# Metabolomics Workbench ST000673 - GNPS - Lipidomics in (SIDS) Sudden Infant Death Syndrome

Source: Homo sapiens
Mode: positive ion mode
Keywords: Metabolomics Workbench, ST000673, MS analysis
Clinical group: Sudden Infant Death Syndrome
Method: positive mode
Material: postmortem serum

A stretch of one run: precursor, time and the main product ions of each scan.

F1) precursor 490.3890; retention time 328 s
mz 55.0563 y 13
mz 83.0876 y 23
mz 88.1121 y 15
mz 100.1133 y 410
mz 165.0901 y 150
mz 391.2936 y 54
mz 429.3785 y 11
mz 431.3434 y 20
mz 455.3950 y 19
mz 472.3599 y 19
mz 490.3883 y 999

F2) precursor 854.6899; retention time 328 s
mz 149.0227 y 151
mz 167.0348 y 63
mz 184.0707 y 55
mz 279.1607 y 101
mz 391.2845 y 999
mz 408.3052 y 35
mz 429.3698 y 258
mz 447.3459 y 132
mz 464.4240 y 25
mz 470.3651 y 44
mz 577.5110 y 21
mz 723.5319 y 24
mz 767.4738 y 81
mz 801.5483 y 33
mz 854.6853 y 158

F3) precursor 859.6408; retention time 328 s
mz 301.1389 y 31
mz 413.2650 y 999
mz 469.3269 y 26
mz 469.3604 y 129
mz 859.6373 y 317

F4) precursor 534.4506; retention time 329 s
mz 88.0786 y 88
mz 88.1132 y 567
mz 101.1080 y 12
mz 143.1622 y 18
mz 397.0367 y 18
mz 439.1219 y 31
mz 447.3820 y 19
mz 517.2338 y 27
mz 517.3781 y 54
mz 534.4505 y 999

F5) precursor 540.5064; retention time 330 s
mz 59.0636 y 173
mz 85.0284 y 22
mz 88.1138 y 46
mz 453.3861 y 67
mz 505.4597 y 9
mz 505.4937 y 62
mz 523.4311 y 27
mz 540.5043 y 999

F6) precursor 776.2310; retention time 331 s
mz 184.0717 y 250
mz 223.0639 y 53
mz 266.9987 y 41
mz 281.0494 y 115
mz 297.0807 y 41
mz 339.2898 y 44
mz 340.2910 y 77
mz 341.0175 y 98
mz 355.0694 y 294
mz 371.0994 y 229
mz 429.0867 y 158
mz 445.1188 y 167
mz 503.1067 y 147
mz 591.3469 y 40
mz 593.4559 y 224
mz 603.5229 y 29
mz 616.1804 y 213
mz 617.1793 y 492
mz 638.1598 y 48
mz 657.4147 y 34
mz 716.2714 y 86
mz 716.4598 y 40
mz 717.4429 y 230
mz 717.4830 y 29
mz 723.5442 y 32
mz 724.5179 y 36
mz 741.1942 y 92
mz 776.2313 y 999

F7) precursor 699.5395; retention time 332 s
mz 146.9822 y 9
mz 494.4951 y 10
mz 516.4725 y 114
mz 640.4639 y 338
mz 699.5405 y 999

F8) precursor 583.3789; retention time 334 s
mz 163.1105 y 23
mz 219.1744 y 999
mz 583.3833 y 688

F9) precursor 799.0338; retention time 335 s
mz 149.0280 y 179
mz 167.0280 y 95
mz 184.0726 y 999
mz 185.0791 y 100
mz 219.1807 y 72
mz 328.2914 y 200
mz 362.2744 y 186
mz 391.2821 y 242
mz 460.2542 y 315
mz 614.5171 y 364
mz 712.5122 y 261
mz 740.4935 y 67

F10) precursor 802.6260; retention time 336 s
mz 203.1430 y 76
mz 204.1463 y 29
mz 219.1731 y 999
mz 220.1762 y 716
mz 673.4020 y 25
mz 729.4634 y 114
mz 785.5242 y 492
mz 799.9821 y 24

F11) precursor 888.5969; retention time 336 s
mz 104.0717 y 58
mz 610.3131 y 41
mz 610.3397 y 27
mz 611.5032 y 80
mz 611.5359 y 631
mz 803.5172 y 25
mz 803.5672 y 27
mz 806.5074 y 915
mz 828.5214 y 37
mz 871.4797 y 19
mz 871.5658 y 195
mz 888.5923 y 999

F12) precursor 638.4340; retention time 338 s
mz 88.1135 y 102
mz 223.0531 y 22
mz 279.1158 y 35
mz 335.1782 y 33
mz 453.1221 y 47
mz 509.1855 y 185
mz 565.2437 y 147
mz 621.3087 y 999
mz 638.4325 y 497

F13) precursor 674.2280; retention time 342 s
mz 555.1727 y 65
mz 557.1694 y 69
mz 579.0729 y 20
mz 614.1263 y 21
mz 614.1797 y 999
mz 616.1766 y 927
mz 616.2402 y 38
mz 674.2271 y 190

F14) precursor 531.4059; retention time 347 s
mz 57.0735 y 17
mz 59.0632 y 8
mz 71.0894 y 6
mz 73.0304 y 7
mz 85.0983 y 18
mz 97.0981 y 5
mz 105.0021 y 52
mz 123.0083 y 9
mz 159.0118 y 7
mz 169.1948 y 16
mz 273.1848 y 9
mz 291.1960 y 66
mz 345.2120 y 111
mz 363.1748 y 21
mz 471.3639 y 18
mz 471.3893 y 18
mz 513.3881 y 19
mz 531.4069 y 999

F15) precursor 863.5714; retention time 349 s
mz 264.2684 y 174
mz 265.2708 y 100
mz 491.5015 y 20
mz 502.4990 y 41
mz 503.5002 y 86
mz 520.5067 y 234
mz 521.5104 y 663
mz 538.5167 y 41
mz 539.5206 y 118
mz 603.5341 y 205
mz 683.5682 y 47
mz 780.5491 y 29
mz 805.5549 y 36
mz 845.6159 y 999

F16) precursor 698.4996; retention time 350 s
mz 111.0463 y 25
mz 119.0869 y 186
mz 129.0545 y 35
mz 135.0820 y 34
mz 267.2684 y 169
mz 395.3177 y 47
mz 413.3261 y 659
mz 521.1318 y 29
mz 529.3878 y 322
mz 547.3994 y 945
mz 594.1642 y 20
mz 638.1366 y 49
mz 638.1601 y 125
mz 656.1664 y 38
mz 681.4683 y 999
mz 698.4951 y 876

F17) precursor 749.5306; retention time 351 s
mz 184.0739 y 27
mz 577.5173 y 999
mz 616.1774 y 110

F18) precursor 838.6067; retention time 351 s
mz 184.0726 y 138
mz 651.5334 y 77
mz 652.5370 y 120
mz 653.5392 y 856
mz 780.5498 y 999
mz 830.5611 y 62

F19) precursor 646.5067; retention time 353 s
mz 100.1114 y 71
mz 133.0819 y 41
mz 257.2141 y 199
mz 461.2776 y 152
mz 646.5024 y 999

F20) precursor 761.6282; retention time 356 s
mz 184.0735 y 288
mz 703.5750 y 999
mz 761.6222 y 186

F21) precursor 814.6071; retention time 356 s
mz 184.0729 y 154
mz 341.3056 y 31
mz 342.3078 y 30
mz 343.3128 y 29
mz 627.5341 y 121
mz 628.5385 y 157
mz 629.5402 y 999
mz 756.5500 y 989
mz 781.5558 y 23
mz 806.5709 y 97

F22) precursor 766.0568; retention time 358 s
mz 184.0729 y 421
mz 185.0738 y 20
mz 337.2762 y 51
mz 338.2863 y 37
mz 339.2802 y 33
mz 502.3212 y 40
mz 526.3304 y 43
mz 542.4898 y 168
mz 577.5119 y 143
mz 577.5345 y 42
mz 623.4968 y 84
mz 624.5062 y 418
mz 625.5087 y 603
mz 645.4826 y 173
mz 666.4828 y 271
mz 667.4919 y 27
mz 703.5746 y 832
mz 704.5701 y 100
mz 725.5532 y 999
mz 726.5497 y 97
mz 726.5753 y 42
mz 749.5277 y 25
mz 766.0504 y 276

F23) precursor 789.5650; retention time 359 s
mz 184.0725 y 31
mz 361.2726 y 50
mz 362.2765 y 44
mz 603.5339 y 76
mz 604.5364 y 592
mz 647.4991 y 68
mz 648.5050 y 999
mz 731.5453 y 20

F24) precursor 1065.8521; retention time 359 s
mz 184.0730 y 147
mz 542.4846 y 44
mz 666.4810 y 121
mz 703.5750 y 999
mz 704.5806 y 126
mz 725.5536 y 633
mz 726.5504 y 83
mz 1065.8408 y 773

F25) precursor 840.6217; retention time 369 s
mz 184.0731 y 117
mz 653.5519 y 24
mz 654.5508 y 38
mz 655.5581 y 303
mz 782.5685 y 999

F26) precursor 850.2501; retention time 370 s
mz 147.0676 y 30
mz 184.0757 y 40
mz 223.0585 y 25
mz 266.9977 y 66
mz 281.0549 y 79
mz 297.0844 y 44
mz 341.0205 y 158
mz 355.0692 y 376
mz 371.0986 y 298
mz 415.0349 y 29
mz 417.3610 y 29
mz 429.0790 y 117
mz 445.1225 y 264
mz 503.0989 y 23
mz 519.1405 y 26
mz 651.5419 y 24
mz 665.5242 y 44
mz 665.5638 y 36
mz 706.5172 y 30
mz 707.5417 y 38
mz 708.5482 y 30
mz 752.5848 y 52
mz 763.4479 y 60
mz 782.5502 y 32
mz 806.5597 y 126
mz 815.2200 y 170
mz 828.5435 y 24
mz 850.2504 y 999

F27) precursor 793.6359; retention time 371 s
mz 184.0724 y 195
mz 604.5371 y 31
mz 652.5217 y 39
mz 706.5363 y 999
mz 732.5533 y 35
mz 735.5665 y 96
mz 754.5328 y 29
mz 782.5632 y 33
mz 793.6245 y 87

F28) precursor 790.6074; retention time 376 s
mz 184.0737 y 230
mz 605.5475 y 176
mz 649.5181 y 203
mz 732.5526 y 999

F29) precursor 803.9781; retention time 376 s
mz 86.1006 y 21
mz 125.0039 y 35
mz 184.0737 y 598
mz 185.0766 y 38
mz 550.3340 y 23
mz 621.4854 y 354
mz 621.5384 y 25
mz 745.4749 y 365
mz 782.5712 y 935
mz 783.5684 y 999
mz 784.5733 y 536
mz 785.5644 y 37

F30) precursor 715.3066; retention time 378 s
mz 121.1013 y 33
mz 184.0703 y 783
mz 314.2574 y 106
mz 574.4740 y 524
mz 574.4969 y 155
mz 574.5112 y 334
mz 600.5016 y 999

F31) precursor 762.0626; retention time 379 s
mz 124.9983 y 30
mz 184.0720 y 999
mz 185.0752 y 294
mz 186.0766 y 258
mz 187.0778 y 34
mz 497.3354 y 23
mz 556.4957 y 49
mz 557.4965 y 44
mz 558.5134 y 25
mz 577.5127 y 171
mz 600.5605 y 56
mz 621.4763 y 81
mz 622.4832 y 53
mz 623.4871 y 23
mz 680.5060 y 58
mz 681.4811 y 45
mz 682.4936 y 30
mz 717.5907 y 174
mz 718.5932 y 279
mz 719.6020 y 111
mz 739.5709 y 222
mz 740.5761 y 324
mz 741.5660 y 96
mz 741.5974 y 38
mz 745.4724 y 52
mz 746.4674 y 32
mz 747.4851 y 45
mz 762.0599 y 148

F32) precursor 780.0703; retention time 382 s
mz 184.0731 y 544
mz 185.0761 y 65
mz 575.5042 y 43
mz 597.4850 y 154
mz 721.4763 y 231
mz 758.5684 y 622
mz 759.5713 y 999
mz 760.5742 y 503
mz 761.5720 y 31

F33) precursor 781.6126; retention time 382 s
mz 146.9807 y 108
mz 184.0728 y 999
mz 575.4984 y 44
mz 576.5065 y 203
mz 597.4853 y 205
mz 598.4874 y 703
mz 621.4830 y 146
mz 721.4753 y 209
mz 722.4797 y 950
mz 745.4737 y 164
mz 758.5675 y 950
mz 759.5726 y 187

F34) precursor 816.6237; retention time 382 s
mz 184.0728 y 145
mz 631.5634 y 219
mz 675.5326 y 24
mz 758.5678 y 999

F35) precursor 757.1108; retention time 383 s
mz 184.0730 y 999
mz 185.0811 y 88
mz 320.2018 y 30
mz 502.3249 y 50
mz 575.4891 y 20
mz 695.4562 y 73
mz 722.4542 y 22
mz 732.5359 y 206
mz 732.5691 y 75
mz 733.5387 y 30
mz 733.5543 y 143
mz 754.5173 y 76
mz 754.5521 y 46
mz 755.5402 y 267

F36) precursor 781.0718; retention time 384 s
mz 146.9814 y 138
mz 184.0733 y 567
mz 575.5056 y 267
mz 576.5052 y 210
mz 597.4857 y 621
mz 598.4902 y 861
mz 599.5047 y 47
mz 621.4848 y 101
mz 721.4706 y 630
mz 722.4767 y 999
mz 745.4691 y 84
mz 758.5655 y 600
mz 759.5686 y 340
mz 760.5754 y 303
mz 761.5776 y 229
mz 762.5775 y 80
mz 779.0739 y 60

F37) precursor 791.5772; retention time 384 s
mz 184.0730 y 80
mz 605.5490 y 105
mz 606.5522 y 999
mz 649.5160 y 55
mz 650.5220 y 811
mz 758.5660 y 138
mz 782.5656 y 108
mz 783.5710 y 112

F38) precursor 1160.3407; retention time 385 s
mz 184.0726 y 97
mz 597.4836 y 26
mz 621.4894 y 20
mz 720.5325 y 39
mz 721.4760 y 97
mz 722.4897 y 42
mz 745.4509 y 30
mz 745.4797 y 32
mz 758.5712 y 693
mz 759.5659 y 101
mz 780.5475 y 999
mz 781.5431 y 90
mz 781.5674 y 120
mz 782.5642 y 349
mz 783.5536 y 29
mz 783.5764 y 52
mz 804.5520 y 519
mz 805.5482 y 70
mz 830.5580 y 22
mz 1160.3380 y 648

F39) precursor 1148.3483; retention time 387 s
mz 184.0725 y 72
mz 597.4873 y 52
mz 721.4743 y 105
mz 758.5670 y 814
mz 759.5737 y 87
mz 780.5515 y 999
mz 781.5524 y 124
mz 782.5582 y 23
mz 1148.3369 y 346

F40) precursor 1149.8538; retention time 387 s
mz 184.0730 y 144
mz 732.5455 y 21
mz 758.5661 y 999
mz 759.5721 y 541
mz 760.5773 y 79
mz 780.5518 y 139
mz 781.5521 y 152
mz 782.5643 y 467
mz 783.5702 y 225
mz 784.5878 y 70
mz 785.5817 y 20
mz 808.5895 y 45
mz 809.5739 y 23
mz 1149.8436 y 215

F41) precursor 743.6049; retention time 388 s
mz 184.0731 y 106
mz 601.5173 y 73
mz 602.5215 y 999

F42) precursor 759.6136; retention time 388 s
mz 86.0982 y 33
mz 125.0002 y 89
mz 184.0728 y 999
mz 185.0754 y 448
mz 496.3395 y 23
mz 497.3422 y 33
mz 576.5042 y 21
mz 757.1415 y 105

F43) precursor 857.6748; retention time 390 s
mz 184.0737 y 266
mz 502.3311 y 36
mz 576.4944 y 33
mz 601.3047 y 37
mz 601.5078 y 23
mz 674.5148 y 62
mz 738.4438 y 29
mz 758.5693 y 999
mz 759.5544 y 21
mz 759.5828 y 77
mz 784.5857 y 650
mz 797.4944 y 41
mz 797.5239 y 82
mz 798.5091 y 42
mz 808.5795 y 78
mz 840.5912 y 29

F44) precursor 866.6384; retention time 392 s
mz 184.0732 y 106
mz 681.5818 y 175
mz 808.5840 y 999

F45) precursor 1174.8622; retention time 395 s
mz 184.0730 y 116
mz 623.5008 y 48
mz 721.4895 y 27
mz 746.5635 y 92
mz 747.4941 y 35
mz 747.5769 y 49
mz 758.5693 y 306
mz 759.5756 y 147
mz 760.5728 y 23
mz 780.5504 y 348
mz 781.5540 y 211
mz 782.5719 y 146
mz 783.5684 y 68
mz 784.5817 y 999
mz 785.5852 y 348
mz 786.5843 y 43
mz 804.5511 y 23
mz 805.5471 y 47
mz 806.5599 y 738
mz 807.5715 y 351
mz 808.5643 y 68
mz 808.5952 y 70
mz 809.5698 y 31
mz 1174.8474 y 732

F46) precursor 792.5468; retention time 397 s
mz 184.0736 y 999
mz 365.3052 y 38
mz 607.5564 y 124
mz 651.5343 y 706
mz 782.5692 y 61
mz 783.5695 y 46
mz 784.5832 y 294
mz 785.5909 y 47

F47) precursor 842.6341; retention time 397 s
mz 184.0738 y 113
mz 657.5790 y 34
mz 784.5840 y 999
mz 842.6328 y 215

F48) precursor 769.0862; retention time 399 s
mz 124.9994 y 33
mz 184.0735 y 999
mz 185.0767 y 213
mz 186.0773 y 96
mz 528.3337 y 23
mz 570.5178 y 82
mz 623.5038 y 64
mz 626.5219 y 31
mz 627.5282 y 308
mz 628.5341 y 312
mz 694.5106 y 154
mz 731.6028 y 378
mz 732.6029 y 23
mz 747.4909 y 86
mz 753.5870 y 592
mz 754.5897 y 35

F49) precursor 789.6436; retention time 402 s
mz 146.9814 y 41
mz 184.0732 y 482
mz 584.5173 y 27
mz 604.5387 y 52
mz 605.4879 y 31
mz 606.4941 y 188
mz 729.4770 y 83
mz 730.4858 y 999
mz 731.6032 y 940
mz 789.6473 y 696

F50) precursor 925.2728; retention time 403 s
mz 178.9689 y 10
mz 184.0713 y 68
mz 207.0250 y 29
mz 266.9993 y 25
mz 281.0460 y 15
mz 281.0636 y 17
mz 282.0547 y 13
mz 297.0777 y 9
mz 341.0126 y 73
mz 341.0334 y 25
mz 355.0719 y 171
mz 356.0703 y 146
mz 371.1008 y 171
mz 372.0979 y 102
mz 372.1198 y 10
mz 429.0926 y 106
mz 430.0938 y 86
mz 445.1082 y 19
mz 445.1355 y 55
mz 446.1217 y 40
mz 446.1438 y 16
mz 503.1044 y 17
mz 520.1351 y 51
mz 784.5677 y 21
mz 810.5959 y 200
mz 890.2388 y 114
mz 890.2808 y 23
mz 925.2719 y 999

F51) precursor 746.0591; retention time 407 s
mz 146.9821 y 38
mz 184.0730 y 610
mz 185.0748 y 54
mz 478.3333 y 26
mz 479.3355 y 21
mz 551.5073 y 54
mz 552.5052 y 59
mz 573.4890 y 94
mz 574.4874 y 72
mz 697.4779 y 183
mz 698.4808 y 147
mz 734.5689 y 999
mz 735.5753 y 981
mz 736.5757 y 59
mz 746.0612 y 266
